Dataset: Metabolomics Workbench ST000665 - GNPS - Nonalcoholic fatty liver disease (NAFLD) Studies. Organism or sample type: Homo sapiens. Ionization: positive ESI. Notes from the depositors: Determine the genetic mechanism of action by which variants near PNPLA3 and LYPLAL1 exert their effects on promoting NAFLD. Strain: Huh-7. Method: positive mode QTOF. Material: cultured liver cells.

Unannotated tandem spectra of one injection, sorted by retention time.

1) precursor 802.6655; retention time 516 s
pk 184.0742 18
pk 425.4008 2
pk 661.6128 77
pk 802.6559 100

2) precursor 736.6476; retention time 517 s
pk 59.0631 3
pk 83.0880 3
pk 88.0773 24
pk 100.1126 29
pk 144.1000 4
pk 184.0731 40
pk 185.0767 13
pk 186.0781 8
pk 262.2560 20
pk 263.2540 15
pk 279.2863 6
pk 280.2630 3
pk 336.1870 4
pk 338.2026 3
pk 339.2828 2
pk 339.3185 3
pk 350.2510 2
pk 431.2846 9
pk 601.6071 8
pk 613.6175 16
pk 618.6221 3
pk 618.6420 2
pk 619.6254 24
pk 630.6259 15
pk 631.6176 100
pk 636.6227 5
pk 637.6350 18
pk 648.5954 2
pk 649.6340 42
pk 654.6156 9
pk 676.4841 10
pk 676.5327 10
pk 701.5779 16
pk 719.5751 8
pk 734.2284 7
pk 734.2756 8

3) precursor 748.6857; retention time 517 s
pk 100.1133 20
pk 184.0737 17
pk 262.2534 17
pk 263.2556 11
pk 280.2685 3
pk 601.6163 2
pk 607.5572 4
pk 613.6094 7
pk 630.6153 14
pk 631.6188 100
pk 648.6259 3
pk 649.6319 31
pk 688.5269 7
pk 748.6766 92

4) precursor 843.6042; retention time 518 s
pk 116.9678 6
pk 184.0734 65
pk 185.0775 4
pk 195.0363 100
pk 196.0401 7
pk 631.6190 2
pk 785.5885 2
pk 840.9960 2
pk 843.6026 10

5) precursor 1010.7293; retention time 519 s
pk 184.0734 14
pk 815.6908 13
pk 816.6987 100
pk 1010.7426 28

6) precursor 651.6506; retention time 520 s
pk 59.0632 12
pk 263.2559 2
pk 266.2839 2
pk 284.2946 4
pk 285.2999 3
pk 593.5948 6
pk 615.6238 4
pk 633.6360 72
pk 651.6487 100

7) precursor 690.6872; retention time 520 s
pk 59.0626 10
pk 171.1137 1
pk 184.0728 1
pk 262.2633 1
pk 297.2542 1
pk 315.2726 2
pk 339.2867 2
pk 341.3050 11
pk 361.2788 1
pk 367.3263 1
pk 369.3353 5
pk 389.3045 2
pk 391.3183 2
pk 549.4864 3
pk 575.4805 1
pk 575.5069 2
pk 591.5591 1
pk 614.6141 1
pk 632.6406 3
pk 655.5666 9
pk 672.6227 1
pk 673.5762 5
pk 688.4702 1
pk 690.6774 100

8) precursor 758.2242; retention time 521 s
pk 147.0663 2
pk 184.0737 38
pk 207.0342 2
pk 221.0829 5
pk 223.0652 1
pk 267.0004 1
pk 281.0513 11
pk 295.1079 2
pk 299.0612 2
pk 326.9654 4
pk 341.0174 6
pk 355.0736 6
pk 359.0303 1
pk 415.0332 4
pk 429.0907 7
pk 503.1102 13
pk 503.1329 1
pk 503.1673 1
pk 524.4597 1
pk 552.5098 1
pk 575.5103 1
pk 624.6277 1
pk 758.2183 100

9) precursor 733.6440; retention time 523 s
pk 59.0633 14
pk 184.0741 100
pk 185.0771 15
pk 592.5364 6
pk 634.6427 6
pk 698.5827 2
pk 733.6362 74

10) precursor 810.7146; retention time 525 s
pk 184.0736 47
pk 271.2423 3
pk 363.2896 30
pk 448.3546 17
pk 486.2978 3
pk 493.4222 11
pk 495.4416 8
pk 519.4426 18
pk 521.4553 100
pk 523.4707 6
pk 539.4658 4
pk 547.4731 28
pk 549.4890 43
pk 565.4810 4
pk 575.5123 6
pk 577.5128 3
pk 605.5480 6
pk 615.5782 9
pk 616.5838 68
pk 627.5313 16
pk 669.6152 9
pk 751.5208 24
pk 751.5865 5
pk 775.6785 26
pk 793.6984 19
pk 810.7130 37

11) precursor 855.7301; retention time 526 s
pk 184.0737 14
pk 217.0195 1
pk 661.5415 2
pk 661.6233 2
pk 693.6848 1
pk 713.6462 3
pk 714.6463 34
pk 795.5409 1
pk 796.6029 1
pk 796.6580 1
pk 844.6674 1
pk 855.7211 100

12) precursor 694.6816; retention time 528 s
pk 59.0631 14
pk 250.2561 1
pk 309.3247 2
pk 310.3228 4
pk 311.3163 4
pk 312.3169 1
pk 327.2966 1
pk 327.3405 2
pk 328.3406 2
pk 340.2952 1
pk 341.3076 4
pk 342.3069 5
pk 343.3138 2
pk 391.3199 2
pk 392.3263 3
pk 393.3294 3
pk 395.3161 41
pk 397.3323 3
pk 409.3312 3
pk 421.3272 1
pk 423.3477 15
pk 575.5037 9
pk 579.5338 57
pk 589.5303 2
pk 593.5903 2
pk 594.6052 10
pk 595.6021 29
pk 603.5339 14
pk 618.6071 3
pk 618.6371 2
pk 631.6157 1
pk 659.5920 18
pk 676.6663 3
pk 677.5928 8
pk 694.6801 100

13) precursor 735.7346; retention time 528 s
pk 59.0630 7
pk 184.0734 58
pk 185.0764 8
pk 250.2536 18
pk 264.2665 9
pk 268.2592 3
pk 588.6176 2
pk 594.5520 3
pk 600.6010 7
pk 618.6199 100
pk 630.6206 7
pk 636.6287 27
pk 648.6141 3

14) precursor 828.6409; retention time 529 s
pk 184.0736 42
pk 185.0783 3
pk 195.0363 3
pk 425.4016 4
pk 467.3723 3
pk 495.4189 3
pk 648.6625 19
pk 658.6047 2
pk 666.6764 37
pk 687.6299 100
pk 810.6716 3
pk 819.6998 3

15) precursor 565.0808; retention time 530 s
pk 116.9688 3
pk 195.0350 30
pk 268.9512 3
pk 281.2963 4
pk 282.2805 12
pk 299.3080 4
pk 309.3275 5
pk 310.3103 15
pk 310.9998 5
pk 327.3379 5
pk 329.0076 11
pk 353.0456 3
pk 371.0555 100
pk 565.0836 8

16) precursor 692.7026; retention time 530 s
pk 309.3265 13
pk 310.3109 22
pk 317.2867 4
pk 327.3373 15
pk 339.2944 3
pk 341.3054 12
pk 369.3387 5
pk 391.3216 8
pk 393.3388 2
pk 423.3841 3
pk 577.5173 4
pk 593.5978 100
pk 657.5800 32
pk 675.5905 10
pk 692.7014 42

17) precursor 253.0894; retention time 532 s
pk 59.0631 45
pk 88.9370 2
pk 114.9530 3
pk 116.9684 72
pk 134.9786 6
pk 152.9871 2
pk 195.0361 100
pk 253.0892 11

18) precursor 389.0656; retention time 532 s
pk 116.9684 29
pk 134.9783 4
pk 195.0364 100
pk 371.0549 17
pk 389.0643 4

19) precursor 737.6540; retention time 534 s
pk 59.0624 13
pk 184.0740 2
pk 252.2664 4
pk 264.2678 17
pk 282.2780 3
pk 292.2979 4
pk 431.2856 2
pk 450.3004 3
pk 579.5323 5
pk 602.6329 3
pk 602.6616 2
pk 614.6067 3
pk 614.6240 8
pk 620.6335 25
pk 632.6343 83
pk 638.6463 31
pk 650.6395 19
pk 650.6636 8
pk 702.5826 9
pk 702.6228 3
pk 704.5187 3
pk 720.6351 2
pk 720.6776 3
pk 735.3188 2
pk 737.6587 100

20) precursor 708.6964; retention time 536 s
pk 59.0631 28
pk 264.2677 3
pk 265.2535 1
pk 292.2993 1
pk 409.3321 28
pk 423.3552 1
pk 437.3620 9
pk 463.3775 2
pk 465.3892 2
pk 491.4151 1
pk 493.4290 1
pk 519.4377 1
pk 521.4566 3
pk 547.4762 1
pk 575.5056 7
pk 603.5356 13
pk 609.6392 1
pk 621.6306 1
pk 632.6359 9
pk 650.6486 1
pk 673.6095 1
pk 691.5835 2
pk 706.4269 1
pk 708.6942 100

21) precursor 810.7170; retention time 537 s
pk 146.9803 1
pk 184.0740 31
pk 239.2384 1
pk 493.4220 2
pk 495.4385 3
pk 510.4276 1
pk 511.4213 3
pk 519.4419 11
pk 521.4561 31
pk 522.4570 2
pk 523.4723 56
pk 535.4716 7
pk 536.4430 3
pk 537.4495 30
pk 538.4514 3
pk 539.4612 6
pk 547.4706 9
pk 549.4884 18
pk 551.5024 12
pk 564.4670 2
pk 565.4805 26
pk 577.5056 2
pk 577.5298 2
pk 593.5047 4
pk 605.5533 4
pk 616.5856 13
pk 627.5323 7
pk 690.5511 4
pk 750.5592 6
pk 750.6165 13
pk 751.5250 12
pk 751.5860 3
pk 775.6782 6
pk 775.7088 2
pk 793.6960 10
pk 810.7082 100

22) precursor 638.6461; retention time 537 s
pk 252.2706 2
pk 264.2685 3
pk 265.2519 2
pk 266.2837 2
pk 270.2789 4
pk 284.2927 4
pk 288.2863 2
pk 302.3041 3
pk 309.3259 6
pk 310.3107 14
pk 327.3358 8
pk 338.3415 5
pk 339.2899 74
pk 354.3751 2
pk 355.3680 4
pk 368.3934 2
pk 531.4651 2
pk 593.5961 37
pk 602.6241 3
pk 603.5336 68
pk 620.6322 55
pk 621.5439 4
pk 621.6275 48
pk 638.6436 100

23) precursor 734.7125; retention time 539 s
pk 59.0628 6
pk 184.0738 100
pk 185.0766 3
pk 268.2972 2
pk 435.3427 4
pk 437.3624 5
pk 463.3788 21
pk 491.4059 12
pk 493.4281 3
pk 517.4246 3
pk 519.4396 7
pk 547.4766 14
pk 617.6479 5
pk 634.6529 4
pk 635.6511 26
pk 734.7023 57

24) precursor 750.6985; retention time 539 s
pk 100.1128 7
pk 264.2689 19
pk 265.2729 11
pk 282.2778 3
pk 603.6194 3
pk 615.6249 9
pk 632.6332 18
pk 633.6349 100
pk 650.6450 5
pk 651.6444 30
pk 709.3768 3
pk 750.6949 41

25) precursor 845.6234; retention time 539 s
pk 116.9676 7
pk 184.0732 27
pk 185.0759 5
pk 195.0358 100
pk 196.0393 14
pk 633.6361 5
pk 651.6462 4
pk 787.6099 2

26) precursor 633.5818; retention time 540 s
pk 252.2690 7
pk 253.2730 6
pk 264.2687 100
pk 265.2726 74
pk 282.2784 15
pk 283.2834 12
pk 369.3924 4
pk 603.6255 9
pk 615.6266 39
pk 631.5872 2

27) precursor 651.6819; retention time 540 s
pk 59.0633 2
pk 252.2688 5
pk 253.2726 3
pk 264.2694 44
pk 265.2731 36
pk 282.2802 9
pk 283.2829 7
pk 369.3922 2
pk 603.6270 6
pk 615.6270 22
pk 633.6351 100

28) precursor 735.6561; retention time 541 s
pk 59.0622 29
pk 153.1263 2
pk 184.0730 100
pk 185.0773 16
pk 410.3429 4
pk 435.3534 3
pk 436.3461 5
pk 436.3685 3
pk 437.3577 7
pk 438.3642 10
pk 463.3749 12
pk 464.3775 15
pk 464.4034 3
pk 465.3892 3
pk 466.3950 4
pk 491.4139 4
pk 492.3989 4
pk 492.4173 11
pk 518.4258 3
pk 519.4456 5
pk 520.4460 7
pk 546.4630 5
pk 547.4543 3
pk 547.4780 4
pk 548.4721 14
pk 574.4767 2
pk 574.5009 4
pk 601.5458 2
pk 602.5231 8
pk 618.6495 4
pk 634.6454 5
pk 635.6456 7
pk 636.6597 16
pk 699.6128 3
pk 718.5898 4
pk 718.6208 3

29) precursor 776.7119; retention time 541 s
pk 59.0620 3
pk 83.0858 2
pk 100.1130 23
pk 184.0734 38
pk 185.0758 3
pk 186.0840 2
pk 292.2978 2
pk 377.2840 2
pk 407.3686 2
pk 425.3652 2
pk 582.5836 9
pk 591.5347 2
pk 635.4986 2
pk 635.6050 2
pk 635.6359 3
pk 641.6431 3
pk 658.6530 5
pk 659.6506 24
pk 677.6740 6
pk 716.4781 2
pk 716.5231 2
pk 716.5536 3
pk 716.5765 9
pk 716.6541 2
pk 741.6151 2
pk 741.6650 3
pk 759.6415 2
pk 759.6726 3
pk 759.6998 2
pk 774.1572 2
pk 774.1918 2
pk 776.7048 100

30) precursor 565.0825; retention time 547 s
pk 116.9674 3
pk 195.0361 28
pk 268.9495 3
pk 281.2950 3
pk 282.2790 9
pk 309.3251 2
pk 310.3101 9
pk 310.9978 6
pk 327.3370 3
pk 329.0080 12
pk 353.0432 3
pk 371.0544 100
pk 565.0826 7

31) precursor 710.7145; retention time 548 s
pk 59.0629 14
pk 312.2607 2
pk 326.2738 3
pk 339.2908 5
pk 340.2941 7
pk 341.2916 5
pk 369.3496 6
pk 387.3531 3
pk 409.3616 4
pk 410.3733 9
pk 411.3491 6
pk 411.3757 3
pk 423.3509 4
pk 423.3833 4
pk 437.3647 3
pk 439.3741 22
pk 453.3887 4
pk 465.3990 18
pk 467.4101 9
pk 479.4103 4
pk 493.4259 38
pk 507.4416 2
pk 521.4490 14
pk 563.4965 2
pk 579.5222 4
pk 623.6506 3
pk 634.6379 3
pk 647.6437 4
pk 647.6718 3
pk 652.6608 3
pk 665.6769 6
pk 674.6271 4
pk 675.6109 100
pk 693.6020 3
pk 693.6242 4
pk 710.7045 82

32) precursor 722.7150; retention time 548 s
pk 59.0623 10
pk 245.1908 4
pk 265.2529 4
pk 339.2919 2
pk 405.3495 2
pk 423.3494 100
pk 449.3674 2
pk 451.3809 16
pk 477.4012 2
pk 479.4099 4
pk 507.4445 2
pk 519.4365 2
pk 522.5195 6
pk 535.4775 2
pk 547.4655 4
pk 549.4865 2
pk 575.5054 7
pk 589.5208 4
pk 603.5311 40
pk 635.6554 3
pk 646.6501 4
pk 687.6180 12
pk 705.6169 7
pk 722.7051 55

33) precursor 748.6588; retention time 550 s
pk 163.1487 3
pk 184.0735 28
pk 245.1914 2
pk 327.3375 2
pk 365.3883 3
pk 423.3640 15
pk 449.3602 6
pk 451.3780 8
pk 463.3798 4
pk 465.3976 2
pk 477.3955 18
pk 479.4113 4
pk 491.4136 5
pk 493.4239 2
pk 503.4106 2
pk 505.4245 7
pk 507.4417 5
pk 517.4314 3
pk 519.4442 2
pk 520.5134 3
pk 522.5206 2
pk 533.4538 7
pk 547.4694 4
pk 561.4874 4
pk 573.4877 2
pk 575.4983 9
pk 601.5247 4
pk 605.5534 2
pk 606.5431 4
pk 607.5625 4
pk 649.6594 35
pk 713.6404 12
pk 730.6915 4
pk 731.6273 8
pk 731.6611 4
pk 748.6482 100

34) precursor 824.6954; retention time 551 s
pk 184.0740 8
pk 299.2579 1
pk 313.2762 2
pk 439.3058 1
pk 507.4483 1
pk 509.4598 1
pk 521.4520 1
pk 523.4721 3
pk 524.4391 1
pk 525.4174 1
pk 533.4591 2
pk 535.4720 8
pk 537.4835 4
pk 547.4744 1
pk 549.4868 37
pk 550.4764 2
pk 551.4380 14
pk 551.5026 12
pk 551.6317 1
pk 553.4476 10
pk 563.5033 10
pk 565.4845 2
pk 565.5122 2
pk 577.5148 11
pk 579.4553 1
pk 579.4937 4
pk 591.5284 1
pk 593.5206 1
pk 677.5291 1
pk 789.6946 1
pk 807.6930 7
pk 824.6996 100

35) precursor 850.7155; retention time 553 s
pk 184.0733 2
pk 313.2712 2
pk 339.2897 3
pk 439.3045 3
pk 467.3381 3
pk 521.4568 4
pk 533.4562 4
pk 535.4703 7
pk 537.4836 7
pk 547.4678 4
pk 549.4854 22
pk 550.4574 3
pk 551.4359 39
pk 553.4431 6
pk 559.4689 7
pk 561.4849 10
pk 563.5008 24
pk 565.4895 7
pk 575.5020 100
pk 576.4958 4
pk 577.5096 56
pk 578.4885 2
pk 579.4639 38
pk 589.5160 9
pk 591.5010 12
pk 603.5336 9
pk 605.5124 10
pk 703.5478 5
pk 797.7002 3
pk 815.7082 29
pk 833.6668 4
pk 833.7042 13

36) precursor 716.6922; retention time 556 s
pk 59.0627 31
pk 281.2800 1
pk 300.3001 1
pk 360.3528 8
pk 438.3632 1
pk 575.5037 9
pk 575.5377 1
pk 601.5219 2
pk 638.5594 1
pk 640.6242 15
pk 699.5954 1
pk 714.3856 2
pk 716.6913 100

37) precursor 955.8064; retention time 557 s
pk 59.0629 3
pk 184.0729 7
pk 185.0783 1
pk 195.0364 3
pk 631.5137 1
pk 760.5820 7
pk 761.5839 47
pk 870.7324 1
pk 897.7129 3
pk 897.7463 1
pk 955.8011 100

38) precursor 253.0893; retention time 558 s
pk 59.0634 42
pk 88.9382 3
pk 114.9533 3
pk 116.9687 75
pk 134.9788 7
pk 152.9905 3
pk 195.0369 100
pk 253.0920 10

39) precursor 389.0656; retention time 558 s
pk 116.9684 31
pk 134.9784 5
pk 152.9896 2
pk 195.0364 100
pk 371.0555 19
pk 389.0658 6

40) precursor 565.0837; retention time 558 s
pk 116.9679 3
pk 195.0363 27
pk 268.9504 4
pk 282.2798 3
pk 310.3105 3
pk 310.9963 5
pk 329.0068 13
pk 353.0430 3
pk 371.0541 100
pk 565.0801 8
